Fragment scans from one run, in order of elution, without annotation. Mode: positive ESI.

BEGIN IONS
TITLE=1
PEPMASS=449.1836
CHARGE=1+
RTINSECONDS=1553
147.069 4
197.118 3
239.270 5
242.984 100
249.022 2
294.314 86
295.328 30
296.261 3
299.212 3
361.179 3
392.471 2
393.151 11
404.285 4
417.184 32
END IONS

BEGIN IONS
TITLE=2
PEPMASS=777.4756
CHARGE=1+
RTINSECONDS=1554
135.080 13
184.073 16
191.143 100
208.208 6
213.056 6
251.923 6
320.927 6
321.179 10
362.836 6
380.009 7
496.496 6
518.748 6
526.161 6
777.484 14
END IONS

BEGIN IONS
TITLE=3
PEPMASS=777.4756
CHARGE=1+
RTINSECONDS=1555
377.229 12
438.355 6
492.147 7
508.365 6
565.536 6
586.299 10
636.505 14
640.398 20
661.498 6
678.439 7
692.435 10
696.510 100
746.673 7
759.632 33
END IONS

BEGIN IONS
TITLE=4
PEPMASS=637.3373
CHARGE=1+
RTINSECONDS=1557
165.031 15
229.099 3
239.083 2
241.062 8
297.125 12
337.024 3
353.188 100
393.086 6
525.162 10
525.225 23
581.210 15
581.286 83
637.343 86
END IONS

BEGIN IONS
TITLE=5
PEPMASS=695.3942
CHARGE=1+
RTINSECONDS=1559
115.075 2
117.090 3
184.073 3
292.228 3
353.187 18
525.216 5
581.278 41
637.340 100
END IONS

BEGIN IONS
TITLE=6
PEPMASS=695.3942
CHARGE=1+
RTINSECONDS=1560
456.067 3
484.343 3
527.337 4
528.417 5
561.452 3
597.563 4
613.561 7
637.324 100
638.165 8
639.313 7
652.688 4
663.230 4
676.603 4
678.520 4
END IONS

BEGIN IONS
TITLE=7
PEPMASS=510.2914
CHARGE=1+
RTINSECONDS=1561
124.937 5
167.979 52
185.990 3
449.239 100
467.249 5
510.291 17
END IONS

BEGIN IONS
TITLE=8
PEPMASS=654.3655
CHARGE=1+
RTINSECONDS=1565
316.370 100
341.365 63
386.138 53
511.398 43
554.494 30
567.213 43
569.131 37
570.082 36
593.245 46
598.215 34
606.157 61
611.564 82
635.497 29
636.385 34
END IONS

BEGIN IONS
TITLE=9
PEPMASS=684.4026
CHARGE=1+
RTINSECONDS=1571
341.016 2
353.187 8
354.190 15
355.070 3
355.193 10
359.028 5
526.219 3
527.224 4
543.403 7
582.281 14
583.285 41
638.344 13
639.347 100
END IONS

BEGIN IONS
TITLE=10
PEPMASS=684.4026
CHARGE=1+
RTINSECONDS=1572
340.917 2
355.065 3
429.148 16
543.445 14
628.346 3
638.557 13
639.344 100
640.408 2
END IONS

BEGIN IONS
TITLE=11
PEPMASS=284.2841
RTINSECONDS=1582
150.109 3
165.125 3
171.088 5
178.149 3
185.199 4
199.221 4
213.158 3
227.090 4
247.139 6
248.210 51
249.197 50
265.244 3
266.201 92
267.217 100
END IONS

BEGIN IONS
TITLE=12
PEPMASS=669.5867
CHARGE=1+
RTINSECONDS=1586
256.283 14
280.274 29
298.284 23
390.416 10
525.605 9
547.478 9
571.544 18
589.130 9
609.425 12
611.592 21
613.311 100
614.473 20
651.556 14
660.553 9
END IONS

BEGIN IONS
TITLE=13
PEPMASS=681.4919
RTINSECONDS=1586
97.101 6
102.067 4
106.956 4
117.091 12
131.070 8
133.085 100
177.111 28
261.293 4
327.226 11
377.242 41
380.283 5
388.695 4
433.467 4
619.721 5
END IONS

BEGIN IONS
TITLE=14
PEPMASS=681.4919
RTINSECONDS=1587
309.247 6
355.873 4
377.182 28
377.960 4
385.441 6
538.339 5
546.888 13
587.344 6
596.431 4
623.388 7
651.083 7
663.454 14
664.526 5
673.031 100
END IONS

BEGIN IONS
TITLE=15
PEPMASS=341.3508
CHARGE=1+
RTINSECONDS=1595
111.032 24
126.055 11
187.074 22
201.052 16
253.071 14
257.175 39
267.272 58
269.128 31
277.342 13
285.299 100
309.180 12
313.330 20
323.187 88
324.268 17
END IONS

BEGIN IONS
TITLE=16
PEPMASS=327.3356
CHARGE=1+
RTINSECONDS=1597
96.999 6
133.080 4
137.034 6
175.006 8
184.088 4
250.989 100
253.317 9
255.293 4
256.174 5
257.218 5
281.217 50
291.217 11
309.319 24
310.375 13
END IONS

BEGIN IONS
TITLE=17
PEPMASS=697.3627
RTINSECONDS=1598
117.091 3
120.966 8
271.135 2
340.002 3
391.768 2
490.312 3
525.178 4
556.397 3
577.516 33
581.240 3
599.499 30
637.303 100
638.303 10
653.377 3
END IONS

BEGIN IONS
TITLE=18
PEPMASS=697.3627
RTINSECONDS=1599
393.161 4
526.142 4
556.430 4
577.568 12
598.857 4
599.549 88
637.319 100
638.397 26
639.505 7
652.452 5
654.383 6
665.480 5
679.578 14
680.467 5
END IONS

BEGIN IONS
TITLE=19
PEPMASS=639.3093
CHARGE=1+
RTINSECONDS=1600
147.116 14
148.120 9
260.992 7
337.023 18
338.026 16
339.028 9
364.174 3
393.085 25
394.089 34
395.091 23
450.151 4
451.153 3
470.120 3
639.311 100
END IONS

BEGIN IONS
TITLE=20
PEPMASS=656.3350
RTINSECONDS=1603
227.099 28
273.208 30
371.235 34
432.210 28
463.563 26
474.482 46
546.078 28
558.665 21
583.347 34
596.417 36
600.195 27
613.604 33
638.645 100
639.705 21
END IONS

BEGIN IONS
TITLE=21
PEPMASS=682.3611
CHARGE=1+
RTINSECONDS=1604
184.089 7
267.168 6
327.226 26
328.230 13
372.016 7
377.243 34
378.242 46
379.246 10
467.530 7
496.795 7
582.236 7
630.642 6
636.199 6
638.304 100
END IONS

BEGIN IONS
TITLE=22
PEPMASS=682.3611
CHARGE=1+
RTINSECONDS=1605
214.030 12
223.208 7
278.176 9
377.250 30
378.255 47
384.447 8
443.200 23
477.309 8
563.466 19
637.364 12
638.420 100
639.711 8
664.365 8
665.482 8
END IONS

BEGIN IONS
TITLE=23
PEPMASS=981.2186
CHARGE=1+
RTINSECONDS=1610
675.492 13
676.506 24
716.476 100
717.669 56
861.453 23
893.581 15
896.754 55
938.623 13
944.687 35
945.653 22
948.351 15
949.589 20
963.021 35
963.852 21
END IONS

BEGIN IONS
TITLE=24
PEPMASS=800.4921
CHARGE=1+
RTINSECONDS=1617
447.457 5
516.883 5
532.497 5
562.452 17
659.548 15
680.893 7
713.536 12
715.271 17
727.536 8
744.459 4
757.598 7
764.624 5
782.561 100
783.563 13
END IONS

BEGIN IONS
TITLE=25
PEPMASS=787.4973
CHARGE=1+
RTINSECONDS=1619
219.214 5
221.125 6
239.202 12
311.372 5
521.093 7
548.338 17
549.451 42
646.610 13
689.517 13
702.426 10
728.476 8
744.598 15
769.526 100
770.506 33
END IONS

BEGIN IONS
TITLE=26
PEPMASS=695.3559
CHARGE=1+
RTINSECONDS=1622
155.039 58
390.924 54
412.920 35
507.520 28
514.622 32
597.589 53
607.457 52
610.108 75
623.628 48
637.376 100
650.555 59
651.646 31
676.612 93
677.276 59
END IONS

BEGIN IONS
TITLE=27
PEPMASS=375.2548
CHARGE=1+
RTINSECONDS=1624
170.091 11
206.066 32
236.279 3
292.176 50
358.231 100
END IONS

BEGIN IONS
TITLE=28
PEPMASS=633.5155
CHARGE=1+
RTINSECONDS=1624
95.085 6
97.101 4
109.101 4
128.953 2
194.115 90
206.115 13
220.130 100
318.239 16
320.255 12
327.226 14
328.230 19
329.233 12
336.249 15
633.517 28
END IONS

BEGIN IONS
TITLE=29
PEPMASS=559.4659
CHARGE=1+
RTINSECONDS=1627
213.132 13
280.273 32
292.100 9
389.308 14
456.711 10
461.390 22
474.200 16
496.403 87
501.297 30
514.220 35
523.206 15
541.518 60
542.450 58
559.462 100
END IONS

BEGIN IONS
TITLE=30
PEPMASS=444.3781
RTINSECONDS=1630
248.202 25
254.226 17
311.256 41
325.305 26
327.234 19
328.263 24
339.189 16
367.121 15
381.291 50
384.265 49
399.442 63
416.421 19
426.272 100
427.357 67
END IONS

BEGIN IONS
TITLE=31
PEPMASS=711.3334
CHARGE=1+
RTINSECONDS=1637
289.056 31
332.006 28
427.335 18
441.246 39
442.360 23
607.697 22
612.558 58
613.644 83
665.677 47
666.547 31
668.500 27
692.678 100
693.628 35
698.298 27
END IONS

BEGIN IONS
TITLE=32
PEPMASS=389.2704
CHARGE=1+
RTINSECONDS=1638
170.048 10
186.216 4
206.005 27
250.287 4
306.171 49
372.239 100
389.272 44
END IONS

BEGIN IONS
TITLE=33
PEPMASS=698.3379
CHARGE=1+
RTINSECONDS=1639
558.531 3
600.555 13
601.647 10
653.456 6
654.320 100
655.304 3
681.122 4
681.849 5
END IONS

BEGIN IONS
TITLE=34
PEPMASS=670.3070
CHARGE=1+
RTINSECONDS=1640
280.203 15
323.210 14
367.292 23
438.732 14
491.561 16
548.161 21
573.057 19
573.709 21
586.201 19
612.541 100
627.465 12
642.553 14
652.638 17
654.324 19
END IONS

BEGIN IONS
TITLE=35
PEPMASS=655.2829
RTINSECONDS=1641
329.096 3
330.100 4
331.092 5
387.157 2
410.066 3
411.061 4
542.159 11
543.157 36
598.221 16
599.220 100
655.283 75
END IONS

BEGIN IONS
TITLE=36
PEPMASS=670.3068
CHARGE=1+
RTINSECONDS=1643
280.334 4
281.290 3
298.298 7
299.300 3
354.238 3
529.427 2
572.665 3
607.464 2
611.605 10
612.549 12
651.714 2
653.263 100
END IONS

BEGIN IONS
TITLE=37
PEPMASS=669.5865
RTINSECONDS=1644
242.102 20
280.249 28
298.328 56
306.202 19
332.146 18
354.311 28
372.328 12
606.491 11
610.488 18
611.595 100
613.211 21
624.454 11
651.585 14
652.352 11
END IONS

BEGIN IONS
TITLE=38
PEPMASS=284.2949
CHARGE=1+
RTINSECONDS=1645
128.139 2
138.109 2
150.132 3
151.110 2
152.086 3
164.141 3
199.143 3
213.160 4
228.222 3
247.201 7
248.169 26
249.166 51
266.225 57
267.213 100
END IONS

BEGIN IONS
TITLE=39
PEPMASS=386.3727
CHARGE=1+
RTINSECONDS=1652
97.065 57
101.041 34
109.065 66
128.954 43
139.018 33
200.890 32
257.101 36
262.956 30
283.762 35
326.248 40
330.412 35
364.762 38
368.335 100
END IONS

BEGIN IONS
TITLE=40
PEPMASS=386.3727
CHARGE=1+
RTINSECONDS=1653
175.124 19
208.130 20
223.109 27
226.997 22
285.333 25
295.181 19
300.940 19
321.019 19
323.161 87
341.263 100
342.084 44
350.372 50
368.359 99
369.419 38
END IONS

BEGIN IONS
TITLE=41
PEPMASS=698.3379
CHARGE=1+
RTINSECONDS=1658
99.026 3
120.966 3
191.143 9
329.096 7
369.182 4
385.159 4
409.063 6
541.156 39
577.518 5
578.516 4
597.219 100
599.506 2
600.499 3
653.281 77
END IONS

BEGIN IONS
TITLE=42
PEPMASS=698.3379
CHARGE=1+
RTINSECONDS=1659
557.509 4
576.367 2
577.621 5
597.224 3
599.577 36
600.639 20
642.473 2
653.383 100
655.411 5
680.493 5
END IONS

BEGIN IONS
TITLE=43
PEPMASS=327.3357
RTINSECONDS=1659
250.999 21
263.184 4
268.253 2
284.104 4
285.075 2
291.073 3
311.329 100
END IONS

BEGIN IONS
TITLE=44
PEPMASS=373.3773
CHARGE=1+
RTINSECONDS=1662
111.044 9
128.953 8
135.039 7
135.116 6
187.095 32
197.849 6
226.942 5
230.270 5
357.136 100
END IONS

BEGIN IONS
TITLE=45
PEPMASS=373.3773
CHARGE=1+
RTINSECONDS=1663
81.001 19
135.079 25
168.897 31
187.195 99
227.133 35
247.191 62
262.957 29
282.263 23
315.067 75
328.084 32
329.002 37
355.364 100
356.201 36
356.996 56
END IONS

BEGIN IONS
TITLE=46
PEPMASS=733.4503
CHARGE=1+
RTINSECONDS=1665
104.141 6
128.954 6
184.073 100
185.076 8
191.143 32
191.795 6
231.242 5
375.191 6
711.265 7
END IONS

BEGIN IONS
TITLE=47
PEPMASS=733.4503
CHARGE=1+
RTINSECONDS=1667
184.054 75
270.325 27
451.244 24
565.754 26
597.348 33
610.564 43
634.807 30
635.782 52
648.516 62
670.497 76
673.498 24
714.518 59
715.602 100
716.566 100
END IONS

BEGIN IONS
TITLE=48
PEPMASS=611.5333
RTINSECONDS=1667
149.044 16
221.084 20
222.085 9
239.094 9
281.052 12
282.051 9
285.008 16
286.009 10
299.061 11
355.069 74
356.069 84
357.071 11
401.984 8
611.534 100
END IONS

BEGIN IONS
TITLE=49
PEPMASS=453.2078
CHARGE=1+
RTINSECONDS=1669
137.169 7
233.127 6
283.303 6
291.244 6
312.290 9
325.316 74
357.309 18
367.885 7
395.316 7
397.243 6
407.472 25
408.226 100
425.008 6
435.362 48
END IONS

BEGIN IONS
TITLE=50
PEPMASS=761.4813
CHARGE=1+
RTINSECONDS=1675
135.080 11
149.095 5
151.075 34
163.147 4
165.090 3
179.143 2
184.073 69
185.077 8
189.126 2
191.143 100
207.137 30
452.216 2
END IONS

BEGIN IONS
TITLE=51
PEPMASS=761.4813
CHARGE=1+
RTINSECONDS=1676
183.987 5
207.066 7
219.157 2
410.146 8
548.117 10
604.329 3
642.376 4
660.345 9
698.417 74
716.421 100
717.133 3
743.511 4
END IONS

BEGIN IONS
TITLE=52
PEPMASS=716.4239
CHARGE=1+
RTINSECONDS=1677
151.034 5
191.065 10
207.030 62
285.096 5
410.128 100
410.762 4
508.421 8
510.449 6
546.443 4
548.110 47
548.722 6
604.340 19
660.472 38
698.554 5
END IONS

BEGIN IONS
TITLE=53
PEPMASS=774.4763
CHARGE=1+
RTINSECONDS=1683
183.995 9
294.023 5
430.276 7
574.690 6
589.371 7
607.623 7
633.638 16
639.508 8
674.538 12
676.716 8
731.451 12
738.851 11
756.439 77
774.479 100
END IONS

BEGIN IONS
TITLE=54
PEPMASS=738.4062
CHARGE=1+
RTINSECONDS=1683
184.072 1
191.143 2
213.124 15
214.129 1
530.260 1
532.274 1
548.272 24
549.273 2
720.390 1
738.406 100
END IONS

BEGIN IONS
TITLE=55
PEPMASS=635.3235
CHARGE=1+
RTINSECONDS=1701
159.079 7
163.111 47
215.142 18
219.173 87
223.050 11
241.194 14
271.205 33
279.114 29
335.176 19
361.095 27
467.137 60
523.199 100
579.262 55
635.321 15
END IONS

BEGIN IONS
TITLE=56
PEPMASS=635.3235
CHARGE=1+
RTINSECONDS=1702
215.079 2
219.196 6
241.198 7
271.163 7
417.261 5
467.199 2
523.200 27
523.824 3
561.072 2
575.336 3
579.306 100
579.957 3
617.713 2
END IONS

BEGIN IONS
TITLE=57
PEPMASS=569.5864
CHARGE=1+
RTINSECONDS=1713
97.854 4
102.124 5
276.177 4
284.295 49
285.297 100
286.301 50
321.094 6
395.223 4
457.978 4
510.147 5
567.564 5
END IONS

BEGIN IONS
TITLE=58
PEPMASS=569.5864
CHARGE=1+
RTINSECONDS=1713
284.293 54
285.293 100
286.269 57
END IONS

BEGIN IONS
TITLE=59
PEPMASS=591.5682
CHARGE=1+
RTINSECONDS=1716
296.261 7
306.229 9
307.382 20
308.320 20
450.138 16
455.410 6
465.441 8
506.173 12
529.608 9
531.267 11
556.509 10
573.424 100
574.462 35
582.544 11
END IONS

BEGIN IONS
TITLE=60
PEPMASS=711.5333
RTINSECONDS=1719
325.265 9
337.380 19
468.427 9
473.483 10
526.348 9
570.625 9
575.153 11
613.614 13
621.462 7
625.826 19
653.723 8
692.788 22
693.554 42
694.379 100
END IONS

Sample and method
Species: Mus musculus
Mass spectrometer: LTQ Orbitrap Velos
Study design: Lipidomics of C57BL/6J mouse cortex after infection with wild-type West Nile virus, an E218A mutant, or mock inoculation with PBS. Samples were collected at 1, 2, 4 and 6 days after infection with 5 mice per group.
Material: brain cortex
Time: 4 days
Method: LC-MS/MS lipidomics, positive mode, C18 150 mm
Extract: MPLEx chloroform/methanol, lipid phase
Treatment: mock (PBS)
Strain: C57BL/6J
Title: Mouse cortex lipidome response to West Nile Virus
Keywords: omics, lipidomics, WNV
Repository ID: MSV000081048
